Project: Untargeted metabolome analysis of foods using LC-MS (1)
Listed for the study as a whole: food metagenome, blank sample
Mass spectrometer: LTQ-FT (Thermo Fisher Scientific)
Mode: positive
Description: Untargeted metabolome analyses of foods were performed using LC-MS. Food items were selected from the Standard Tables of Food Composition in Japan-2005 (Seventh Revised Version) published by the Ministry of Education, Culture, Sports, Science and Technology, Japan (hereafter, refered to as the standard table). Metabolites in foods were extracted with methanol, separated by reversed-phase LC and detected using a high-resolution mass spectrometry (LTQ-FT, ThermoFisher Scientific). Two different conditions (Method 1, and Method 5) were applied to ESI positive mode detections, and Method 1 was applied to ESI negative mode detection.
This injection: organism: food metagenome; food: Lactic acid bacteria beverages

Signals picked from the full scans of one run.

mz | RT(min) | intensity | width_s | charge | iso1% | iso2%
959.525 | 49.40 | 3.3e4 | 18 | 2 | 65 | -
1001.211 | 49.40 | 3.1e4 | 15 | - | - | -
972.507 | 49.40 | 3.0e4 | 18 | 2 | 117 | -
731.859 | 49.40 | 2.2e4 | 13 | 2 | 81 | -
1180.861 | 49.40 | 1.9e4 | 11 | 2 | 166 | -
1013.042 | 49.44 | 3.9e4 | 15 | 2 | 107 | -
1001.546 | 49.44 | 2.6e4 | 18 | - | - | -
1379.754 | 49.44 | 2.0e4 | 20 | - | - | -
820.921 | 49.44 | 1.6e4 | 9 | 2 | 59 | -
1156.720 | 49.44 | 1.6e4 | 18 | - | - | -
1181.612 | 49.47 | 2.4e4 | 15 | - | - | -
1256.202 | 49.47 | 2.2e4 | 19 | 2 | 178 | -
919.836 | 49.50 | 4.7e4 | 19 | 3 | 133 | -
895.479 | 49.53 | 3.3e4 | 11 | 2 | 108 | -
553.648 | 49.56 | 2.7e4 | 13 | 3 | 91 | -
693.839 | 49.56 | 2.0e4 | 13 | 2 | 116 | -
809.966 | 49.59 | 3.5e4 | 30 | 1 | 43 | -
921.173 | 49.59 | 1.6e4 | 17 | - | - | -
613.798 | 49.65 | 4.0e4 | 22 | - | - | -
778.764 | 49.65 | 3.7e4 | 27 | - | - | -
1395.335 | 49.65 | 2.6e4 | 26 | - | - | -
424.941 | 49.65 | 2.5e4 | 38 | - | - | -
502.200 | 49.65 | 1.7e4 | 28 | - | - | -
660.395 | 49.68 | 4.8e4 | 7 | - | - | -
810.468 | 49.68 | 3.1e4 | 16 | 2 | 49 | -
613.631 | 49.68 | 2.5e4 | 16 | - | - | -
394.588 | 49.68 | 2.3e4 | 35 | - | - | -
1395.479 | 49.68 | 2.3e4 | 25 | - | - | -
562.509 | 49.68 | 1.7e4 | 24 | - | - | -
607.306 | 49.71 | 6.6e4 | 17 | 3 | 92 | -
607.639 | 49.71 | 5.8e4 | 9 | 3 | 69 | -
1194.322 | 49.71 | 4.6e4 | 9 | - | - | -
658.848 | 49.71 | 3.9e4 | 14 | 2 | 59 | -
394.582 | 49.71 | 3.0e4 | 17 | - | - | -
1104.798 | 49.71 | 2.4e4 | 24 | - | - | -
460.349 | 49.71 | 2.2e4 | 13 | - | - | -
960.956 | 49.71 | 1.7e4 | 26 | - | - | -
715.887 | 49.71 | 1.7e4 | 13 | - | - | -
519.959 | 49.71 | 1.7e4 | 26 | - | - | -
516.231 | 49.71 | 1.6e4 | 26 | - | - | -
1156.621 | 49.71 | 1.6e4 | 14 | - | - | -
963.528 | 49.71 | 1.6e4 | 32 | - | - | -
564.715 | 49.71 | 1.5e4 | 21 | - | - | -
519.209 | 49.74 | 6.1e4 | 25 | 1 | 24 | -
690.513 | 49.74 | 6.1e4 | 16 | - | - | -
1033.250 | 49.74 | 5.8e4 | 11 | 3 | 190 | -
613.790 | 49.74 | 5.5e4 | 18 | - | - | -
562.070 | 49.74 | 5.3e4 | 23 | - | - | -
905.462 | 49.74 | 4.8e4 | 7 | - | - | -
789.151 | 49.74 | 4.5e4 | 24 | - | - | -
552.414 | 49.74 | 3.9e4 | 20 | - | - | -
602.643 | 49.74 | 3.7e4 | 13 | 3 | 101 | -
1380.977 | 49.74 | 3.1e4 | 22 | - | - | -
424.935 | 49.74 | 3.1e4 | 19 | - | - | -
1123.860 | 49.74 | 3.0e4 | 21 | 1 | 57 | -
905.212 | 49.74 | 2.9e4 | 13 | 2 | 69 | -
1071.266 | 49.74 | 2.8e4 | 13 | 3 | 136 | -
892.035 | 49.74 | 2.6e4 | 7 | - | - | -
1188.313 | 49.74 | 2.6e4 | 7 | 3 | 219 | -
1207.290 | 49.74 | 2.3e4 | 13 | - | - | -
907.004 | 49.74 | 2.2e4 | 13 | - | - | -
1316.783 | 49.74 | 2.1e4 | 13 | 1 | 85 | -
518.088 | 49.74 | 2.1e4 | 23 | - | - | -
483.718 | 49.74 | 2.1e4 | 19 | - | - | -
751.766 | 49.74 | 2.0e4 | 19 | - | - | -
502.193 | 49.74 | 2.0e4 | 24 | - | - | -
561.631 | 49.74 | 1.9e4 | 22 | - | - | -
178.403 | 49.74 | 1.9e4 | 9 | - | - | -
539.587 | 49.74 | 1.8e4 | 26 | - | - | -
1129.395 | 49.74 | 1.8e4 | 26 | - | - | -
845.072 | 49.74 | 1.8e4 | 20 | - | - | -
559.450 | 49.74 | 1.7e4 | 19 | - | - | -
480.170 | 49.74 | 1.5e4 | 21 | - | - | -
539.602 | 49.74 | 1.5e4 | 13 | - | - | -
1044.591 | 49.74 | 1.4e4 | 21 | - | - | -
516.973 | 49.77 | 4.4e4 | 27 | - | - | -
677.017 | 49.77 | 4.0e4 | 26 | - | - | -
602.642 | 49.77 | 3.8e4 | 21 | 3 | 99 | -
725.422 | 49.77 | 3.7e4 | 13 | 1 | 29 | -
518.461 | 49.77 | 3.6e4 | 23 | - | - | -
1194.989 | 49.77 | 3.5e4 | 7 | - | - | -
613.688 | 49.77 | 3.0e4 | 21 | - | - | -
481.133 | 49.77 | 3.0e4 | 23 | - | - | -
610.566 | 49.77 | 2.8e4 | 23 | - | - | -
1044.090 | 49.77 | 2.7e4 | 20 | - | - | -
920.672 | 49.77 | 2.6e4 | 21 | - | - | -
901.222 | 49.77 | 2.6e4 | 9 | - | - | -
847.059 | 49.77 | 2.6e4 | 26 | - | - | -
779.097 | 49.77 | 2.6e4 | 21 | - | - | -
1057.545 | 49.77 | 2.3e4 | 15 | 1 | 64 | -
917.939 | 49.77 | 2.1e4 | 17 | - | - | -
178.302 | 49.77 | 2.1e4 | 7 | - | - | -
519.584 | 49.77 | 1.9e4 | 26 | 2 | 67 | -
890.978 | 49.77 | 1.8e4 | 7 | - | - | -
481.776 | 49.77 | 1.7e4 | 75 | - | - | -
1118.867 | 49.77 | 1.6e4 | 14 | - | - | -
842.106 | 49.77 | 1.4e4 | 22 | - | - | -
552.422 | 49.80 | 4.1e4 | 17 | - | - | -
1194.657 | 49.80 | 3.6e4 | 11 | - | - | -
1124.607 | 49.80 | 2.7e4 | 17 | - | - | -
839.162 | 49.80 | 2.2e4 | 25 | - | - | -
479.850 | 49.80 | 1.8e4 | 32 | - | - | -
1168.143 | 49.80 | 1.6e4 | 26 | - | - | -
840.141 | 49.80 | 1.5e4 | 42 | - | - | -
1166.641 | 49.83 | 4.1e4 | 23 | 2 | 116 | -
1124.359 | 49.83 | 2.9e4 | 17 | - | - | -
1395.909 | 49.83 | 2.6e4 | 12 | - | - | -
460.343 | 49.83 | 2.1e4 | 15 | - | - | -
710.354 | 49.83 | 1.6e4 | 11 | - | - | -
986.113 | 49.83 | 1.6e4 | 38 | - | - | -
1085.593 | 49.83 | 1.5e4 | 32 | - | - | -
1091.570 | 49.86 | 5.0e4 | 19 | - | - | -
705.368 | 49.86 | 2.8e4 | 13 | 2 | 75 | -
1395.623 | 49.86 | 2.4e4 | 28 | - | - | -
1085.481 | 49.86 | 1.9e4 | 10 | - | - | -
1043.589 | 49.86 | 1.7e4 | 32 | - | - | -
778.095 | 49.90 | 5.5e4 | 28 | - | - | -
1455.426 | 49.90 | 2.1e4 | 18 | 1 | 67 | -
957.125 | 49.90 | 1.7e4 | 24 | - | - | -
1418.915 | 49.90 | 1.5e4 | 20 | - | - | -
1395.188 | 49.93 | 1.7e4 | 49 | - | - | -
1221.413 | 49.96 | 1.5e4 | 22 | - | - | -
1089.601 | 49.99 | 3.1e4 | 14 | 1 | 44 | -
1455.758 | 49.99 | 2.8e4 | 19 | - | - | -
1253.885 | 49.99 | 1.8e4 | 28 | - | - | -
972.531 | 50.03 | 2.0e4 | 10 | - | - | -
971.779 | 50.03 | 1.8e4 | 12 | 2 | 85 | -
1021.297 | 50.03 | 1.8e4 | 25 | - | - | -
424.929 | 50.03 | 1.6e4 | 33 | - | - | -
840.956 | 50.06 | 1.5e4 | 12 | 2 | 98 | -
1054.565 | 50.09 | 1.9e4 | 18 | - | - | -
959.770 | 50.09 | 1.8e4 | 14 | - | - | -
986.280 | 50.09 | 1.5e4 | 31 | - | - | -
1279.360 | 50.09 | 1.5e4 | 14 | - | - | -
767.431 | 50.16 | 4.4e4 | 15 | 2 | 62 | -
690.496 | 50.16 | 3.4e4 | 38 | - | - | -
613.776 | 50.16 | 2.6e4 | 17 | - | - | -
789.134 | 50.16 | 2.6e4 | 33 | - | - | -
619.363 | 50.16 | 2.4e4 | 15 | 2 | 73 | -
767.178 | 50.16 | 2.1e4 | 8 | 1 | 30 | -
552.401 | 50.16 | 1.9e4 | 33 | - | - | -
1237.722 | 50.16 | 1.6e4 | 12 | 1 | 55 | -
767.681 | 50.20 | 4.2e4 | 12 | - | - | -
1004.064 | 50.20 | 2.0e4 | 15 | 2 | 105 | -
767.182 | 50.23 | 1.6e4 | 11 | 1 | 39 | -
931.013 | 50.27 | 3.1e4 | 13 | 2 | 180 | -
891.968 | 50.27 | 2.9e4 | 13 | 2 | 113 | -
1241.019 | 50.27 | 1.7e4 | 15 | 3 | 167 | -
931.265 | 50.31 | 5.9e4 | 13 | 2 | 74 | -
667.845 | 50.51 | 6.0e4 | 35 | 2 | 81 | -
731.891 | 50.51 | 2.8e4 | 12 | 2 | 94 | -
1082.130 | 50.51 | 1.5e4 | 22 | - | - | -
734.903 | 50.58 | 4.9e4 | 16 | 2 | 76 | -
1347.349 | 50.58 | 1.6e4 | 21 | - | - | -
685.429 | 50.68 | 3.9e4 | 17 | 1 | 44 | -
588.670 | 50.68 | 3.1e4 | 12 | 3 | 99 | -
820.931 | 50.68 | 2.3e4 | 14 | - | - | -
1355.067 | 50.71 | 7.0e4 | 17 | 3 | 211 | -
891.015 | 50.71 | 5.3e4 | 15 | 2 | 106 | -
1030.283 | 50.71 | 3.1e4 | 17 | 2 | 76 | -
820.682 | 50.71 | 2.6e4 | 15 | - | - | -
552.406 | 50.71 | 1.8e4 | 36 | - | - | -
995.044 | 50.71 | 1.6e4 | 21 | - | - | -
613.792 | 50.75 | 2.1e4 | 23 | - | - | -
690.513 | 50.75 | 2.1e4 | 21 | - | - | -
1026.539 | 50.75 | 2.0e4 | 17 | 2 | 65 | -
1094.243 | 50.78 | 1.9e4 | 23 | 3 | 101 | -
995.295 | 50.78 | 1.6e4 | 23 | 2 | 83 | -
906.144 | 50.90 | 1.7e4 | 13 | 3 | 163 | -
613.804 | 50.90 | 1.7e4 | 15 | - | - | -
969.524 | 50.93 | 2.0e4 | 19 | 2 | 79 | -
690.497 | 51.00 | 2.3e4 | 46 | - | - | -
613.777 | 51.00 | 1.8e4 | 27 | - | - | -
781.432 | 51.07 | 2.2e4 | 12 | 2 | 81 | -
724.410 | 51.14 | 5.9e4 | 15 | 2 | 76 | -
754.411 | 51.14 | 2.1e4 | 17 | 3 | 147 | -
1131.116 | 51.17 | 3.4e4 | 19 | 2 | 133 | -
1378.961 | 51.17 | 1.7e4 | 17 | - | - | -
931.526 | 51.17 | 1.6e4 | 17 | 2 | 78 | -
1379.296 | 51.17 | 1.5e4 | 21 | - | - | -
995.543 | 51.21 | 4.6e4 | 21 | 3 | 156 | -
1056.573 | 51.21 | 1.6e4 | 21 | - | - | -
1378.627 | 51.21 | 1.5e4 | 15 | 1 | 78 | -
1012.545 | 51.25 | 1.9e4 | 13 | 2 | 84 | -
697.377 | 51.28 | 1.6e4 | 11 | 3 | 119 | -
1045.564 | 51.32 | 2.3e4 | 15 | 2 | 116 | -
740.347 | 51.35 | 3.1e4 | 15 | 2 | 78 | -
613.771 | 51.39 | 2.1e4 | 39 | - | - | -
384.215 | 51.45 | 1.9e4 | 17 | - | - | -
706.367 | 51.49 | 5.4e4 | 17 | 2 | 83 | -
1016.798 | 51.49 | 4.6e4 | 16 | - | - | -
932.477 | 51.49 | 2.7e4 | 20 | 1 | 68 | -
1355.395 | 51.52 | 3.2e4 | 14 | 3 | 225 | -
613.781 | 51.52 | 1.9e4 | 20 | - | - | -
920.843 | 51.56 | 3.4e4 | 17 | - | - | -
933.144 | 51.56 | 3.3e4 | 18 | - | - | -
914.461 | 51.56 | 3.1e4 | 16 | 3 | 170 | -
932.811 | 51.60 | 4.1e4 | 18 | - | - | -
1379.768 | 51.60 | 2.1e4 | 16 | 2 | 143 | -
920.181 | 51.60 | 2.0e4 | 12 | 3 | 176 | -
789.125 | 51.60 | 1.7e4 | 48 | - | - | -
853.803 | 51.63 | 2.7e4 | 18 | 3 | 141 | -
1052.489 | 51.72 | 3.2e4 | 16 | 1 | 63 | 20
989.560 | 51.79 | 3.9e4 | 17 | 3 | 173 | -
887.973 | 51.83 | 1.6e4 | 13 | 1 | 47 | -
791.446 | 51.87 | 1.9e4 | 15 | 2 | 94 | -
1060.055 | 51.94 | 1.7e4 | 28 | - | - | -
790.735 | 51.98 | 3.1e4 | 20 | 3 | 144 | -
789.137 | 51.98 | 1.6e4 | 29 | - | - | -
772.731 | 52.01 | 3.3e4 | 22 | 3 | 136 | -
1089.239 | 52.01 | 3.2e4 | 18 | - | - | -
1089.096 | 52.01 | 2.3e4 | 16 | - | - | -
1088.953 | 52.01 | 2.0e4 | 16 | - | - | -
785.411 | 52.01 | 1.9e4 | 22 | 3 | 108 | -
1089.382 | 52.05 | 2.2e4 | 14 | - | - | -
1270.275 | 52.05 | 1.8e4 | 11 | 3 | 133 | -
781.082 | 52.05 | 1.5e4 | 20 | - | - | -
1270.111 | 52.05 | 1.5e4 | 20 | 3 | 136 | -
937.530 | 52.09 | 2.7e4 | 24 | 3 | 150 | -
914.008 | 52.16 | 2.2e4 | 32 | 1 | 74 | -
613.768 | 52.16 | 1.9e4 | 20 | - | - | -
893.002 | 52.31 | 1.9e4 | 19 | 2 | 115 | -
1362.276 | 52.34 | 3.0e4 | 17 | 2 | 133 | -
932.484 | 52.34 | 1.8e4 | 17 | 1 | 45 | -
690.509 | 52.34 | 1.8e4 | 26 | - | - | -
613.788 | 52.34 | 1.7e4 | 6 | - | - | -
466.767 | 52.38 | 7.2e4 | 15 | 2 | 38 | -
966.534 | 52.41 | 1.7e4 | 21 | 3 | 117 | -
580.311 | 52.51 | 2.4e4 | 10 | - | - | -
980.213 | 52.51 | 1.8e4 | 20 | 3 | 143 | -
585.637 | 52.58 | 7.1e4 | 16 | 3 | 78 | -
580.313 | 52.58 | 4.0e4 | 14 | 3 | 97 | -
851.023 | 52.58 | 3.7e4 | 16 | 2 | 101 | -
613.775 | 52.58 | 2.8e4 | 14 | - | - | -
690.495 | 52.58 | 2.8e4 | 14 | - | - | -
552.399 | 52.58 | 1.7e4 | 16 | - | - | -
861.984 | 52.61 | 6.2e4 | 16 | 2 | 98 | -
869.967 | 52.61 | 5.6e4 | 16 | 2 | 116 | -
1127.630 | 52.61 | 2.4e4 | 21 | - | - | -
1011.048 | 52.61 | 2.3e4 | 20 | 1 | 42 | -
1348.064 | 52.61 | 1.8e4 | 14 | - | - | -
789.113 | 52.61 | 1.8e4 | 23 | - | - | -
575.650 | 52.61 | 1.5e4 | 18 | 3 | 119 | -
877.953 | 52.65 | 4.8e4 | 18 | 2 | 115 | -
1114.607 | 52.65 | 2.7e4 | 18 | - | - | -
690.481 | 52.65 | 2.3e4 | 6 | - | - | -
613.764 | 52.65 | 2.1e4 | 16 | - | - | -
1011.798 | 52.65 | 1.5e4 | 16 | - | - | -
1134.659 | 52.65 | 1.5e4 | 12 | - | - | -
1114.106 | 52.68 | 4.2e4 | 14 | 1 | 31 | -
877.450 | 52.68 | 2.1e4 | 16 | - | - | -
552.390 | 52.68 | 1.6e4 | 16 | - | - | -
986.217 | 52.71 | 4.7e4 | 16 | 3 | 171 | -
1113.855 | 52.71 | 3.6e4 | 16 | 2 | 91 | -
1011.550 | 52.71 | 1.6e4 | 19 | - | - | -
690.472 | 52.75 | 2.1e4 | 29 | - | - | -
613.753 | 52.75 | 2.1e4 | 13 | - | - | -
1011.298 | 52.75 | 1.9e4 | 29 | - | - | -
789.101 | 52.75 | 1.7e4 | 17 | - | - | -
949.519 | 52.78 | 2.1e4 | 20 | 2 | 85 | -
1265.360 | 52.78 | 1.6e4 | 21 | 3 | 163 | -
766.776 | 52.82 | 1.6e4 | 21 | 3 | 133 | -
1149.662 | 52.89 | 1.9e4 | 19 | 2 | 103 | -
878.969 | 52.89 | 1.6e4 | 17 | 2 | 82 | -
949.771 | 52.92 | 1.9e4 | 17 | - | - | -
391.284 | 52.92 | 1.5e4 | 185 | - | - | -
1358.132 | 53.00 | 1.5e4 | 18 | 2 | 161 | -
1358.383 | 53.04 | 2.4e4 | 16 | 1 | 41 | -
1358.884 | 53.11 | 1.7e4 | 16 | - | - | -
1109.361 | 53.19 | 1.5e4 | 18 | 2 | 98 | -
1109.612 | 53.23 | 2.1e4 | 18 | 1 | 46 | -
886.509 | 53.26 | 2.8e4 | 29 | 2 | 99 | -
713.628 | 53.37 | 1.6e4 | 8 | - | - | -
524.281 | 53.40 | 1.7e4 | 8 | - | - | -
709.138 | 53.44 | 2.6e4 | 15 | 2 | 57 | -
950.171 | 53.44 | 2.3e4 | 17 | 3 | 134 | -
944.848 | 53.44 | 2.1e4 | 17 | 3 | 141 | -
613.760 | 53.44 | 1.8e4 | 10 | - | - | -
713.131 | 53.47 | 4.0e4 | 17 | 2 | 76 | -
712.880 | 53.47 | 3.1e4 | 15 | 2 | 126 | -
613.770 | 53.47 | 1.9e4 | 23 | - | - | -
690.488 | 53.47 | 1.9e4 | 21 | - | - | -
699.401 | 53.51 | 6.4e4 | 17 | 2 | 127 | -
932.455 | 53.51 | 2.6e4 | 21 | 3 | 97 | -
708.888 | 53.51 | 1.7e4 | 11 | 2 | 127 | -
605.812 | 53.76 | 2.0e4 | 15 | 2 | 73 | -
1430.872 | 53.80 | 1.5e4 | 13 | - | - | -
650.318 | 53.84 | 2.3e4 | 18 | 1 | 42 | -
950.200 | 53.91 | 5.9e4 | 20 | 3 | 181 | -
1276.019 | 54.03 | 1.9e4 | 16 | 1 | 30 | -
1275.684 | 54.03 | 1.8e4 | 14 | 1 | 53 | -
1398.657 | 54.07 | 4.8e4 | 14 | 1 | 13 | -
1398.858 | 54.07 | 4.7e4 | 14 | - | - | -
1398.456 | 54.07 | 4.0e4 | 16 | 1 | 38 | -
1398.255 | 54.07 | 3.4e4 | 14 | 1 | 66 | -
1399.059 | 54.07 | 2.7e4 | 18 | - | - | -
1398.057 | 54.07 | 1.6e4 | 18 | - | - | -
1006.796 | 54.34 | 6.7e4 | 19 | - | - | -
1342.059 | 54.34 | 4.7e4 | 24 | 3 | 243 | -
1347.733 | 54.34 | 1.8e4 | 24 | 3 | 208 | -
985.038 | 54.42 | 1.5e4 | 22 | - | - | -
985.539 | 54.45 | 4.0e4 | 24 | 1 | 14 | -
985.288 | 54.50 | 4.1e4 | 19 | 2 | 76 | -
986.040 | 54.54 | 1.9e4 | 22 | - | - | -
1314.384 | 54.54 | 1.8e4 | 22 | - | - | -
1313.049 | 54.54 | 1.5e4 | 22 | 3 | 200 | -
970.538 | 54.66 | 2.9e4 | 16 | 3 | 153 | -
600.310 | 54.88 | 3.8e4 | 18 | 2 | 58 | -
1199.614 | 54.92 | 3.7e4 | 18 | 1 | 73 | 28
1002.810 | 54.92 | 2.0e4 | 20 | 1 | 19 | -
1002.558 | 54.96 | 1.9e4 | 20 | 2 | 96 | -
1336.719 | 55.07 | 1.8e4 | 15 | 1 | 21 | 18
1002.790 | 55.14 | 1.7e4 | 19 | 2 | 69 | -
927.461 | 55.18 | 1.6e4 | 18 | 1 | 58 | 19
832.441 | 55.78 | 4.4e4 | 17 | 2 | 94 | -
643.332 | 56.34 | 3.0e4 | 17 | 1 | 37 | -
665.314 | 56.34 | 1.6e4 | 17 | 1 | 40 | -
360.253 | 56.34 | 1.5e4 | 14 | 1 | 19 | -
1010.567 | 56.44 | 2.5e4 | 16 | 1 | 52 | 18
505.787 | 56.44 | 1.8e4 | 16 | 2 | 51 | -
974.205 | 59.30 | 1.7e4 | 21 | 3 | 153 | -
946.530 | 60.49 | 3.3e4 | 21 | 3 | 180 | -
409.162 | 72.16 | 1.7e4 | 25 | 1 | 22 | -
811.309 | 72.19 | 3.7e4 | 17 | 1 | 45 | 11
425.136 | 72.19 | 2.6e4 | 25 | 1 | 24 | -
432.238 | 72.22 | 2.1e4 | 28 | - | - | -
253.078 | 72.97 | 1.8e4 | 11 | - | - | -
394.584 | 73.04 | 2.1e4 | 10 | - | - | -
507.171 | 73.09 | 4.9e4 | 10 | 1 | 15 | -
253.079 | 73.09 | 3.9e4 | 18 | - | - | -
613.777 | 73.09 | 3.4e4 | 20 | - | - | -
690.496 | 73.09 | 3.2e4 | 24 | - | - | -
690.483 | 73.09 | 2.9e4 | 17 | - | - | -
613.765 | 73.09 | 2.9e4 | 10 | - | - | -
841.119 | 73.09 | 2.0e4 | 27 | - | - | -
751.770 | 73.09 | 1.9e4 | 21 | - | - | -
552.392 | 73.09 | 1.5e4 | 11 | - | - | -
843.093 | 73.12 | 4.7e4 | 29 | - | - | -
483.072 | 73.12 | 2.3e4 | 27 | - | - | -
482.099 | 73.12 | 1.6e4 | 32 | - | - | -
424.947 | 73.12 | 1.5e4 | 12 | - | - | -
613.795 | 73.14 | 5.4e4 | 17 | - | - | -
690.517 | 73.14 | 5.3e4 | 17 | - | - | -
750.202 | 73.14 | 4.2e4 | 27 | - | - | -
789.158 | 73.14 | 4.0e4 | 16 | - | - | -
563.834 | 73.14 | 3.9e4 | 29 | - | - | -
748.639 | 73.14 | 3.6e4 | 27 | - | - | -
524.137 | 73.14 | 3.6e4 | 12 | 2 | 70 | -
552.417 | 73.14 | 3.4e4 | 17 | - | - | -
1380.983 | 73.14 | 2.9e4 | 14 | - | - | -
519.210 | 73.14 | 2.8e4 | 27 | 2 | 56 | -
394.586 | 73.14 | 2.7e4 | 19 | - | - | -
424.938 | 73.14 | 2.6e4 | 12 | - | - | -
560.755 | 73.14 | 2.4e4 | 27 | - | - | -
460.349 | 73.14 | 2.3e4 | 14 | - | - | -
846.070 | 73.14 | 2.2e4 | 31 | 1 | 82 | -
966.118 | 73.14 | 2.0e4 | 27 | - | - | -
920.679 | 73.14 | 2.0e4 | 17 | - | - | -
610.562 | 73.14 | 1.9e4 | 27 | - | - | -
613.689 | 73.14 | 1.6e4 | 29 | - | - | -
502.197 | 73.14 | 1.6e4 | 19 | - | - | -
517.963 | 73.14 | 1.6e4 | 25 | 2 | 103 | -
962.239 | 73.17 | 5.5e4 | 27 | - | - | -
562.951 | 73.17 | 5.4e4 | 27 | - | - | -
964.822 | 73.17 | 5.1e4 | 29 | - | - | -
517.714 | 73.17 | 4.7e4 | 27 | - | - | -
614.739 | 73.17 | 4.4e4 | 27 | - | - | -
690.531 | 73.17 | 4.3e4 | 10 | - | - | -
613.806 | 73.17 | 4.2e4 | 14 | - | - | -
959.669 | 73.17 | 4.0e4 | 29 | - | - | -
967.419 | 73.17 | 3.9e4 | 29 | - | - | -
747.083 | 73.17 | 3.6e4 | 27 | - | - | -
612.643 | 73.17 | 3.5e4 | 29 | - | - | -
560.318 | 73.17 | 3.5e4 | 29 | - | - | -
789.175 | 73.17 | 3.2e4 | 12 | - | - | -
552.428 | 73.17 | 2.7e4 | 14 | - | - | -
520.714 | 73.17 | 2.5e4 | 27 | - | - | -
613.814 | 73.17 | 2.4e4 | 19 | - | - | -
1348.910 | 73.17 | 2.3e4 | 29 | - | - | -
615.792 | 73.17 | 2.3e4 | 25 | - | - | -
520.463 | 73.17 | 2.1e4 | 31 | 2 | 59 | -
839.156 | 73.17 | 2.0e4 | 25 | - | - | -
480.488 | 73.17 | 1.9e4 | 27 | - | - | -
517.342 | 73.17 | 1.8e4 | 31 | - | - | -
424.951 | 73.17 | 1.8e4 | 12 | - | - | -
920.697 | 73.17 | 1.7e4 | 12 | - | - | -
481.131 | 73.17 | 1.7e4 | 27 | - | - | -
394.594 | 73.17 | 1.6e4 | 17 | - | - | -
561.192 | 73.20 | 4.6e4 | 25 | - | - | -
673.217 | 73.20 | 4.2e4 | 27 | - | - | -
1124.107 | 73.20 | 3.4e4 | 25 | - | - | -
562.070 | 73.20 | 2.8e4 | 32 | - | - | -
675.748 | 73.20 | 2.7e4 | 27 | - | - | -
777.720 | 73.20 | 2.5e4 | 19 | - | - | -
674.480 | 73.20 | 2.3e4 | 25 | - | - | -
518.835 | 73.20 | 1.7e4 | 25 | - | - | -
532.123 | 73.20 | 1.7e4 | 17 | - | - | -
516.969 | 73.20 | 1.6e4 | 31 | 2 | 64 | -
1120.602 | 73.23 | 4.0e4 | 27 | - | - | -
1127.634 | 73.23 | 3.3e4 | 25 | - | - | -
